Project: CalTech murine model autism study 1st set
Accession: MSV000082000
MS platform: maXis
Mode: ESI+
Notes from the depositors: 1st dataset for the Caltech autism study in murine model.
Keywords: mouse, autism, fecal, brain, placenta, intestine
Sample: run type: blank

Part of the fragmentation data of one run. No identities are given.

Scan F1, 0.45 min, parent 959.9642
20-100%: m/z 959.9681
5-20%: m/z 339.9413 505.1127 565.9597 570.7595 697.7857 702.8570 713.9577 721.8962 723.8495 724.0145 781.7236 792.4017 804.6887 806.1995 825.9803 826.6807 957.9938
0-5%: m/z 355.0723 472.9151 482.8322 506.8092 527.8688 715.8861 778.9460 789.8086 897.7003 921.9811 922.0350

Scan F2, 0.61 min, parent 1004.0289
20-100%: m/z 943.9910
5-20%: m/z 360.8999 783.4490 824.5955 863.2196 870.5485 903.7092 928.6618 935.8179 944.9977 945.9955
0-5%: m/z 617.7272 619.7512 922.0027

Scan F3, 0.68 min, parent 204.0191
20-100%: m/z 116.9878 158.0135 176.9863
5-20%: m/z 84.0484 113.0607 116.9267 117.9614 118.9414 131.9692 135.0002 139.0962 140.0060 143.0160 150.9715 157.9807 158.9777 160.9756 161.9435 162.9657 173.9830 177.9815 179.9882 180.0951 180.9808 181.0085 181.0272 187.0972 194.9904 195.0405 198.0851

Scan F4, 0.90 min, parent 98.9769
20-100%: m/z 98.9776
5-20%: m/z 87.0054

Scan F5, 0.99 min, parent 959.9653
20-100%: m/z 959.9716
5-20%: m/z 213.9906 274.9335 464.0627 592.7109 606.3583 671.3632 677.9765 683.7604 698.8386 720.6733 788.6982 802.6521 805.6251 810.2164 854.6679 854.9129 860.7170 876.9384 881.3019 921.9991 957.9810 958.0212

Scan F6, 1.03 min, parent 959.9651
20-100%: m/z 959.9573
5-20%: m/z 451.8605 572.2099 684.7349 705.4017 723.2512 790.0344 807.5729 957.9973
0-5%: m/z 754.6932 767.6756 922.0322 922.8480

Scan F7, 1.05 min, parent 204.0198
20-100%: m/z 175.9857 176.9845 177.0127 181.0302
5-20%: m/z 98.9812 101.9862 116.9870 121.9704 125.9895 132.9543 134.9932 135.9584 137.1326 141.9571 144.9841 148.9727 150.9690 156.9705 158.0187 158.9579 158.9771 161.9765 162.9850 163.0232 166.9876 177.9784 178.0211 179.0061 179.9817 181.0015 186.0391 186.9973 191.9982 196.0302
0-5%: m/z 176.0200

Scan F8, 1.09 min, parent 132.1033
20-100%: m/z 86.0976 132.1018
5-20%: m/z 84.9578 108.9612 113.9665 120.0106

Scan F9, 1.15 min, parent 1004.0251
20-100%: m/z 943.9898
5-20%: m/z 83.0220 84.0828 574.5989 576.9387 640.7418 671.3707 676.6290 744.2108 772.2369 790.9690 815.7255 874.1845 922.0110 940.4120 946.0137 946.9969
0-5%: m/z 357.8841 672.7438

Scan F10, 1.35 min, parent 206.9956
20-100%: m/z 98.9785 132.9623 164.9851 206.9938
5-20%: m/z 84.9600 116.9637 125.9824 130.9606 135.0031 146.9775 162.9683 164.0322 176.9882 177.9583 177.9825 178.0119 182.0361 182.9593 183.0127 187.9639 188.0333 194.9923

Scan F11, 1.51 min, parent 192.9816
20-100%: m/z 132.9615 148.9867 149.0116 150.9708 168.9456 192.9832
5-20%: m/z 100.9947 116.9888 133.0612 142.9568 144.9556 149.9634 152.9022 152.9379 152.9621 153.9776 163.9667 164.9734 165.0322 169.9870 173.9635 174.9769 175.0260 176.1476 183.0107 188.9228

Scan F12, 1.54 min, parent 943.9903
20-100%: m/z 943.9971
5-20%: m/z 323.2501 337.9059 359.9612 432.8622 444.2523 458.3199 461.9281 584.6620 596.1335 607.4166 660.7755 667.8282 727.8484 826.9924 839.7948 888.6807
0-5%: m/z 412.7603 611.8298 744.7177 782.5919

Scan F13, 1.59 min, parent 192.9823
20-100%: m/z 116.9934 132.9635 135.0448 150.9707 164.9912 169.9534 173.9612 173.9867 174.9811 192.9818
5-20%: m/z 108.9629 116.9603 119.0842 122.0488 129.0031 131.9755 132.9271 136.0649 150.9396 151.0046 156.9680 167.9719 168.9510 168.9788 171.9940 178.1235 185.9638

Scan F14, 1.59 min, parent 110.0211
20-100%: m/z 86.9918 87.0066 96.0114 99.0157
5-20%: m/z 86.0071 98.0403 100.0086

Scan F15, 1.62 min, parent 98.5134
20-100%: m/z 87.0055 96.0119
5-20%: m/z 88.0064

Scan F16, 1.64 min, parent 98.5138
20-100%: m/z 87.0062 96.0109
5-20%: m/z 88.9532

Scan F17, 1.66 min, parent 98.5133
20-100%: m/z 87.0056 96.0098
5-20%: m/z 74.9519 82.9987 86.0021 95.9757 96.1149 96.1296

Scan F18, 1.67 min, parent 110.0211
20-100%: m/z 86.0060 87.0072 96.0106
5-20%: m/z 77.9990 95.0143 99.0139 100.8748 105.0134

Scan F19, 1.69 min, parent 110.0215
20-100%: m/z 87.0050 96.0109
5-20%: m/z 78.0002 86.0089 90.9484 98.0185 98.9256 99.0168 99.9479 101.0662 101.8876 104.0159 105.0139

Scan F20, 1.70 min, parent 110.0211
20-100%: m/z 78.0006 87.0071 95.0148 96.0106
5-20%: m/z 87.9879 88.0053 94.0885 98.9952 99.0166 110.0198

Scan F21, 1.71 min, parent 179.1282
20-100%: m/z 119.0504 139.9623 148.9581 157.9700 159.9487 172.9497 179.1270
5-20%: m/z 95.9770 175.9910

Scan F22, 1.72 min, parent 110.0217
20-100%: m/z 87.0052 96.0101 99.0137
5-20%: m/z 77.9975 82.9984 83.0076 86.0079 90.9480 93.0226 99.9438 107.0254

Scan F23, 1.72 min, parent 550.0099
20-100%: m/z 133.9731 526.9935
5-20%: m/z 115.9624 226.9171 229.9187 285.8802 286.0981 299.0594 310.0631 343.9283 350.8701 384.8801 403.7325 412.8079 414.8040 423.4959 459.4266 459.4800 462.0168 463.8119 488.4889 498.7459 515.0445 523.8789 526.4983 526.8942 527.4955 527.8555 528.5009 531.4678 538.4935 539.0112 539.5309 545.9468 547.0090 548.2531

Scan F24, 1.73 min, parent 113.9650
20-100%: m/z 90.9497 113.9659
5-20%: m/z 100.9409 108.9595

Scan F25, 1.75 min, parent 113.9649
20-100%: m/z 90.9495 113.9646
5-20%: m/z 108.9587

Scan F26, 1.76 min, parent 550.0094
20-100%: m/z 526.0025 526.9926 547.7566
5-20%: m/z 131.9887 133.9793 134.9699 151.0964 171.0808 229.9288 248.9135 327.9303 354.9974 365.9937 374.0352 377.0847 439.2164 441.4009 450.1731 459.6828 465.1587 482.1158 486.5940 487.9054 500.1519 503.2469 523.1501 526.5104 527.9922 528.5002 528.9620 530.2260 535.5222 537.9926 540.5093 546.8420 547.7994

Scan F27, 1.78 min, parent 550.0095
20-100%: m/z 526.9948 538.5039 548.2719
5-20%: m/z 116.9692 133.9813 185.9523 229.9735 247.9364 266.1301 268.1292 319.9330 322.1141 361.3306 366.8932 395.9774 401.2658 431.7019 437.5011 459.4854 473.8853 488.0866 488.9215 493.0591 516.9910 520.0075 521.2014 527.4418 527.5015 527.9985 529.4885 531.4937 533.7668 537.9792 538.7701 539.4863 547.7534

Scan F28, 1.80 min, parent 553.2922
20-100%: m/z 526.9993 553.2972
5-20%: m/z 101.0756 129.1051 130.1095 157.1014 333.1561 382.7119 475.1895 475.7380 484.5857 497.2812 527.4968 527.9944 530.5009 537.0095 539.5038 540.5092
0-5%: m/z 127.0895 157.9930 172.1999 185.0933 207.0615 269.1325 329.1879 402.8571 475.2494 476.2067 476.7331 502.1869 531.5082 531.7397 532.0111 539.0076 543.4934 544.7780

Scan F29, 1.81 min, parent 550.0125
20-100%: m/z 115.9616 151.9845 526.9384 526.9952 527.4871 538.4988
5-20%: m/z 102.0575 133.9689 140.0899 147.0447 229.9232 269.0411 280.1422 342.1734 349.8467 381.6987 389.7761 407.1615 440.4330 454.2154 456.2251 456.8851 464.8208 475.2368 482.0210 483.7041 498.2604 502.2379 510.7718 515.8754 528.4378 541.0305 544.3000 544.7756 546.6770 547.7725

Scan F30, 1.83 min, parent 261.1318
20-100%: m/z 195.0171 261.1309
5-20%: m/z 98.9767 123.1136 132.9763 158.9992 160.9636 176.0241 177.0170 193.0843 202.0018 214.9723 218.0347 218.9904 219.0397 219.0995 224.8738 225.1387 242.0205 242.9910 258.0069 259.0725
0-5%: m/z 164.9057 167.0193 177.0837 177.7870 197.0187

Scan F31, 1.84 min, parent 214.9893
20-100%: m/z 111.9842 132.9609 150.9710 168.9847 173.9859 190.9798 191.9740 192.9820 209.9851 214.9912
5-20%: m/z 125.0258 127.9841 131.9787 134.9216 136.9901 147.0598 149.9410 149.9578 149.9768 153.0042 155.9711 156.0301 156.9732 162.9894 167.9912 168.9583 171.9849 172.9610 193.0860 197.1158 198.1123 208.8462 210.9993

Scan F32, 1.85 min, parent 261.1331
20-100%: m/z 261.1312
5-20%: m/z 135.0066 136.9331 153.0056 174.9901 176.0240 177.0056 195.0190 214.0460 219.0031 219.0285 227.1431 243.1320 256.9294
0-5%: m/z 190.9828 191.9979 203.9375

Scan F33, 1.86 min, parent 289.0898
20-100%: m/z 289.0912
5-20%: m/z 86.0966 131.0704 170.0776 194.9436 196.0179 203.1341 205.0033 209.9258 228.9278 231.0868 247.0828 261.9419 263.0233 263.9438 264.9795 267.9052 276.9844 282.8800

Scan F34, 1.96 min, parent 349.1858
20-100%: m/z 349.1853
5-20%: m/z 150.9408 221.0460 289.0341 321.3900
0-5%: m/z 113.0749 120.0828 127.0640 129.0988 136.0007 136.0635 140.0775 167.1192 178.0697 188.9189 198.9980 204.0272 225.1591 227.0286 232.8938 235.1276 254.9754 268.0749 282.9174 283.0161 284.9669 288.9718 294.3450 294.8822 308.9579 312.0438 315.1064 321.0064 323.9038 330.2665 346.3452

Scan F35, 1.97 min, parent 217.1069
20-100%: m/z 150.9710 155.9774 192.9889 217.1060
5-20%: m/z 111.9841 128.9861 153.0055 158.0582 159.0052 173.9787 174.9983 184.0543 193.9573 195.9636

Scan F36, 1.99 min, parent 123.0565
20-100%: m/z 123.0566
5-20%: m/z 113.9650 120.0170

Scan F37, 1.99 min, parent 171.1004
20-100%: m/z 171.1014
5-20%: m/z 102.9988 117.0689 125.0013 129.9352 130.0096 148.9745 155.0876 162.0130

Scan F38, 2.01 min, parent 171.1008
20-100%: m/z 150.0116 171.1013
5-20%: m/z 121.0133 129.9359 131.9325 132.0028 141.0230

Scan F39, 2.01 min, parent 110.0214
20-100%: m/z 78.0023 87.0057 96.0131 99.0151 99.9482
5-20%: m/z 78.1030 86.0032 95.0143 95.0327 98.0211 104.9835 105.0133 108.0209

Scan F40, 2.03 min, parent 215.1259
20-100%: m/z 131.9274 132.9628 150.9713 155.9755 173.9879 191.9713 215.1249
5-20%: m/z 90.8832 132.9314 141.9984 149.9399 151.1385 155.9507 167.9718 169.9546 169.9809 172.0695 174.9859 183.0480 184.0414 193.0029 197.1190 198.1262 201.0203 209.9924 210.9927
